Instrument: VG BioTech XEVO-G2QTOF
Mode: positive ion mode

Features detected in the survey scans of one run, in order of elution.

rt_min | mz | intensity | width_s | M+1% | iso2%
12.08 | 617.434 | 3.6e2 | 1 | - | -
12.08 | 289.141 | 4.7e2 | 3 | - | -
12.08 | 661.473 | 3.5e2 | 2 | - | -
12.08 | 200.166 | 3.2e2 | 1 | 21 | -
12.08 | 225.169 | 5.6e2 | 1 | - | -
12.08 | 146.980 | 4.7e2 | 2 | - | -
12.08 | 236.142 | 3.7e2 | 1 | - | -
12.08 | 335.201 | 3.5e2 | 1 | - | -
12.09 | 465.350 | 5.4e2 | 1 | - | -
12.09 | 236.967 | 3.6e2 | 2 | - | -
12.09 | 365.168 | 3.3e2 | 3 | - | -
12.09 | 184.131 | 7.2e2 | 1 | - | -
12.09 | 705.502 | 3.7e2 | 1 | - | -
12.09 | 338.342 | 3.9e2 | 2 | - | -
12.10 | 225.173 | 4.0e2 | 1 | - | -
12.10 | 236.961 | 3.2e2 | 1 | - | -
12.10 | 289.135 | 3.2e2 | 1 | - | -
12.10 | 617.441 | 3.2e2 | 1 | - | -
12.10 | 529.386 | 3.1e2 | 3 | - | -
12.10 | 749.532 | 3.1e2 | 2 | - | -
12.10 | 466.333 | 4.6e2 | 1 | - | -
12.10 | 289.145 | 3.9e2 | 1 | - | -
12.10 | 158.116 | 5.1e2 | 2 | - | -
12.11 | 573.422 | 3.4e2 | 1 | - | -
12.11 | 367.194 | 3.1e2 | 1 | - | -
12.12 | 349.177 | 4.5e2 | 1 | - | -
12.12 | 335.194 | 3.9e2 | 1 | - | -
12.12 | 184.135 | 7.1e2 | 2 | - | -
12.12 | 171.149 | 5.3e2 | 2 | - | -
12.12 | 234.965 | 4.8e2 | 2 | - | -
12.12 | 245.115 | 7.4e2 | 9 | - | -
12.12 | 236.147 | 3.9e2 | 2 | - | -
12.12 | 200.167 | 3.5e2 | 1 | - | -
12.12 | 428.394 | 3.4e2 | 2 | - | -
12.13 | 185.119 | 3.7e2 | 2 | - | -
12.13 | 427.397 | 3.5e2 | 1 | - | -
12.13 | 158.119 | 4.0e2 | 1 | - | -
12.13 | 427.373 | 7.6e2 | 2 | 39 | -
12.13 | 466.337 | 6.3e2 | 1 | - | -
12.13 | 240.160 | 3.6e2 | 1 | - | -
12.14 | 104.105 | 5.0e2 | 1 | - | -
12.14 | 338.336 | 3.3e2 | 1 | - | -
12.14 | 236.968 | 3.7e2 | 2 | - | -
12.14 | 351.194 | 3.4e2 | 3 | - | -
12.15 | 335.204 | 3.9e2 | 1 | - | -
12.15 | 200.167 | 3.2e2 | 1 | - | -
12.15 | 234.961 | 5.0e2 | 2 | - | -
12.15 | 338.345 | 3.3e2 | 2 | - | -
12.15 | 130.160 | 6.1e2 | 3 | - | -
12.15 | 143.126 | 6.7e2 | 2 | - | -
12.16 | 170.098 | 3.5e2 | 1 | - | -
12.16 | 158.121 | 3.6e2 | 1 | - | -
12.16 | 225.168 | 4.5e2 | 3 | - | -
12.16 | 236.964 | 5.7e2 | 1 | - | -
12.16 | 335.199 | 4.3e2 | 1 | - | -
12.16 | 254.152 | 4.0e2 | 1 | - | -
12.17 | 289.141 | 4.5e2 | 4 | - | -
12.17 | 351.195 | 3.5e2 | 1 | - | -
12.17 | 354.410 | 3.2e2 | 4 | - | -
12.17 | 184.132 | 6.7e2 | 4 | - | -
12.17 | 153.138 | 6.6e2 | 4 | - | -
12.18 | 349.172 | 3.5e2 | 1 | - | -
12.19 | 427.376 | 8.6e2 | 2 | - | -
12.19 | 225.170 | 4.2e2 | 2 | - | -
12.19 | 254.154 | 4.0e2 | 2 | - | -
12.19 | 335.194 | 3.9e2 | 2 | - | -
12.19 | 171.147 | 5.2e2 | 4 | - | -
12.19 | 353.201 | 3.7e2 | 0 | - | -
12.19 | 158.114 | 3.6e2 | 2 | - | -
12.19 | 349.180 | 3.3e2 | 1 | - | -
12.19 | 365.170 | 3.7e2 | 3 | - | -
12.19 | 351.190 | 3.5e2 | 1 | - | -
12.20 | 104.109 | 5.7e2 | 2 | - | -
12.20 | 335.198 | 5.3e2 | 3 | - | -
12.20 | 200.125 | 4.8e2 | 1 | - | -
12.20 | 171.153 | 4.2e2 | 1 | - | -
12.20 | 184.128 | 3.3e2 | 1 | - | -
12.20 | 465.323 | 6.1e2 | 2 | - | -
12.20 | 245.112 | 5.2e2 | 1 | - | -
12.20 | 153.141 | 4.5e2 | 1 | - | -
12.20 | 124.090 | 3.5e2 | 1 | - | -
12.21 | 234.965 | 4.6e2 | 2 | - | -
12.21 | 158.117 | 4.0e2 | 3 | - | -
12.21 | 207.163 | 4.0e2 | 1 | - | -
12.21 | 200.163 | 3.7e2 | 2 | - | -
12.21 | 130.158 | 6.4e2 | 1 | - | -
12.22 | 367.186 | 3.8e2 | 1 | - | -
12.22 | 465.346 | 3.5e2 | 1 | - | -
12.23 | 351.195 | 5.1e2 | 1 | - | -
12.23 | 349.180 | 4.8e2 | 4 | - | -
12.23 | 367.190 | 3.5e2 | 3 | - | -
12.24 | 184.135 | 5.4e2 | 1 | - | -
12.24 | 236.143 | 4.8e2 | 3 | - | -
12.24 | 289.141 | 4.5e2 | 2 | - | -
12.24 | 234.962 | 5.5e2 | 2 | - | -
12.24 | 245.115 | 7.9e2 | 4 | - | -
12.25 | 171.149 | 6.3e2 | 6 | - | -
12.25 | 236.963 | 5.4e2 | 2 | - | -
12.25 | 191.961 | 3.3e2 | 1 | - | -
12.25 | 170.097 | 3.7e2 | 2 | - | -
